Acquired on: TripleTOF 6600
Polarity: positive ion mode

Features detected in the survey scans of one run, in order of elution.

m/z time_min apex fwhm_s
283.582 4.69 1.3e3 4
412.653 4.69 1.2e3 3
491.206 4.69 1.2e3 3
404.672 4.69 1.1e3 3
424.670 4.72 9.9e3 4
585.752 4.72 8.7e3 4
397.183 4.72 8.6e3 4
416.686 4.72 8.5e3 4
505.216 4.72 8.5e3 2
593.292 4.72 7.5e3 3
348.675 4.72 6.2e3 5
396.169 4.72 5.9e3 3
432.655 4.72 5.7e3 4
582.299 4.72 4.6e3 4
390.227 4.72 4.2e3 7
367.188 4.72 4.0e3 4
435.232 4.72 3.8e3 4
432.152 4.72 3.5e3 4
288.774 4.72 3.3e3 4
297.150 4.72 2.9e3 3
272.170 4.72 2.2e3 3
278.124 4.72 2.0e3 4
376.159 4.72 1.8e3 5
388.670 4.72 1.8e3 3
233.163 4.72 1.6e3 18
832.364 4.72 1.6e3 3
733.367 4.72 1.6e3 3
404.435 4.72 1.5e3 3
229.091 4.72 1.4e3 4
244.163 4.72 1.3e3 17
707.346 4.72 1.3e3 3
230.110 4.72 1.3e3 3
403.487 4.72 1.2e3 3
378.177 4.72 1.1e3 3
278.789 4.72 1.0e3 3
516.233 4.73 4.2e3 3
428.852 4.73 1.2e3 3
472.225 4.75 9.5e3 4
566.362 4.75 3.0e3 18
469.310 4.76 4.3e3 17
261.158 4.76 1.3e3 17
532.597 4.76 1.1e3 4
424.751 4.76 1.0e3 17
420.227 4.78 4.8e3 3
368.683 4.78 2.5e3 4
286.181 4.79 5.8e3 4
355.176 4.79 2.4e3 3
486.234 4.79 2.1e3 3
355.427 4.79 1.9e3 3
473.567 4.79 1.8e3 4
366.505 4.79 1.1e3 4
410.445 4.80 9.8e3 4
826.373 4.80 8.9e3 4
409.947 4.80 8.6e3 4
414.442 4.80 8.1e3 4
848.495 4.80 7.3e3 5
834.357 4.80 6.6e3 4
786.392 4.80 6.5e3 3
331.155 4.80 6.2e3 4
371.165 4.80 5.3e3 5
331.354 4.80 4.6e3 3
414.890 4.80 4.6e3 4
404.955 4.80 4.4e3 4
829.376 4.80 4.2e3 4
446.734 4.80 4.2e3 5
691.865 4.80 4.1e3 3
833.856 4.80 3.8e3 3
845.345 4.80 3.4e3 3
1073.530 4.80 3.3e3 4
569.225 4.80 3.3e3 3
548.256 4.80 3.2e3 5
553.254 4.80 3.0e3 3
373.704 4.80 2.8e3 3
563.900 4.80 2.7e3 5
764.409 4.80 2.6e3 2
836.922 4.80 2.6e3 3
544.607 4.80 2.5e3 4
331.555 4.80 2.5e3 3
427.169 4.80 2.5e3 4
423.178 4.80 2.4e3 3
837.362 4.80 2.3e3 4
423.428 4.80 2.1e3 3
558.578 4.80 2.1e3 4
853.331 4.80 2.0e3 3
376.490 4.80 2.0e3 5
351.211 4.80 2.0e3 3
568.891 4.80 1.9e3 4
410.945 4.80 1.8e3 3
307.164 4.80 1.7e3 3
555.908 4.80 1.7e3 3
569.559 4.80 1.6e3 3
399.701 4.80 1.5e3 3
311.420 4.80 1.5e3 3
427.419 4.80 1.4e3 3
431.163 4.80 1.3e3 3
444.730 4.80 1.2e3 5
426.918 4.80 1.1e3 3
676.286 4.82 9.7e3 3
338.118 4.82 9.2e3 4
338.643 4.82 8.3e3 4
549.581 4.82 7.9e3 3
354.616 4.82 7.8e3 4
465.231 4.82 7.1e3 3
339.638 4.82 5.3e3 4
826.513 4.82 5.2e3 5
536.922 4.82 5.0e3 4
692.252 4.82 4.5e3 3
526.248 4.82 3.9e3 4
386.196 4.82 3.1e3 4
514.574 4.82 2.6e3 4
698.268 4.82 2.2e3 3
445.235 4.82 2.1e3 5
823.867 4.82 2.1e3 3
537.587 4.82 1.9e3 4
360.150 4.82 1.8e3 4
713.350 4.82 1.8e3 3
835.907 4.82 1.7e3 3
338.619 4.82 1.7e3 4
475.237 4.82 1.6e3 4
708.221 4.82 1.5e3 3
354.115 4.82 1.3e3 4
565.782 4.82 1.3e3 4
406.409 4.83 5.4e3 3
428.190 4.83 3.6e3 4
136.074 4.83 2.8e3 5
165.053 4.83 1.7e3 5
803.824 4.83 1.2e3 2
395.687 4.83 1.2e3 3
812.314 4.83 1.1e3 3
801.333 4.83 1.1e3 3
337.129 4.85 9.9e3 4
389.472 4.85 9.1e3 4
534.224 4.85 8.4e3 4
474.624 4.85 7.9e3 3
389.722 4.85 7.8e3 4
518.959 4.85 5.1e3 3
546.868 4.85 4.7e3 4
421.630 4.85 4.4e3 4
421.430 4.85 4.0e3 3
406.660 4.85 4.0e3 3
410.403 4.85 4.0e3 3
474.825 4.85 3.6e3 3
541.543 4.85 3.4e3 4
508.267 4.85 3.0e3 3
330.133 4.85 2.6e3 5
789.364 4.85 2.6e3 3
436.216 4.85 2.6e3 4
410.653 4.85 2.4e3 3
411.178 4.85 2.3e3 7
526.786 4.85 2.3e3 3
421.831 4.85 2.3e3 3
446.538 4.85 2.2e3 3
526.535 4.85 2.2e3 3
546.531 4.85 2.1e3 3
500.217 4.85 2.0e3 3
314.850 4.85 2.0e3 3
516.242 4.85 1.8e3 3
355.160 4.85 1.5e3 3
411.428 4.85 1.5e3 7
547.896 4.85 1.2e3 7
481.813 4.85 1.2e3 3
536.219 4.85 1.1e3 3
355.423 4.85 1.0e3 3
345.114 4.86 3.4e3 4
219.085 4.86 1.8e3 4
408.220 4.86 1.6e3 5
398.385 4.87 2.1e3 2
437.212 4.87 1.4e3 5
356.209 4.89 6.2e3 3
201.122 4.89 5.0e3 3
295.184 4.89 1.5e3 24
451.754 4.89 1.1e3 3
486.287 4.89 1.1e3 4
439.217 4.90 9.1e3 4
602.924 4.90 7.5e3 4
359.567 4.90 4.5e3 4
888.417 4.90 3.4e3 3
462.184 4.90 2.7e3 4
458.190 4.90 2.6e3 4
579.279 4.90 2.6e3 3
583.460 4.90 2.4e3 3
896.399 4.90 2.4e3 3
599.939 4.90 2.3e3 3
458.439 4.90 2.2e3 3
362.359 4.90 2.0e3 3
462.434 4.90 1.8e3 3
610.583 4.90 1.6e3 3
452.197 4.90 1.6e3 3
615.578 4.90 1.5e3 3
356.367 4.90 1.4e3 3
606.258 4.90 1.3e3 3
579.617 4.90 1.2e3 4
359.365 4.91 8.1e3 4
449.455 4.91 7.4e3 4
439.468 4.91 6.9e3 4
459.220 4.91 6.7e3 3
349.188 4.91 2.3e3 2
904.384 4.91 2.3e3 3
605.595 4.91 2.1e3 4
367.163 4.91 1.4e3 4
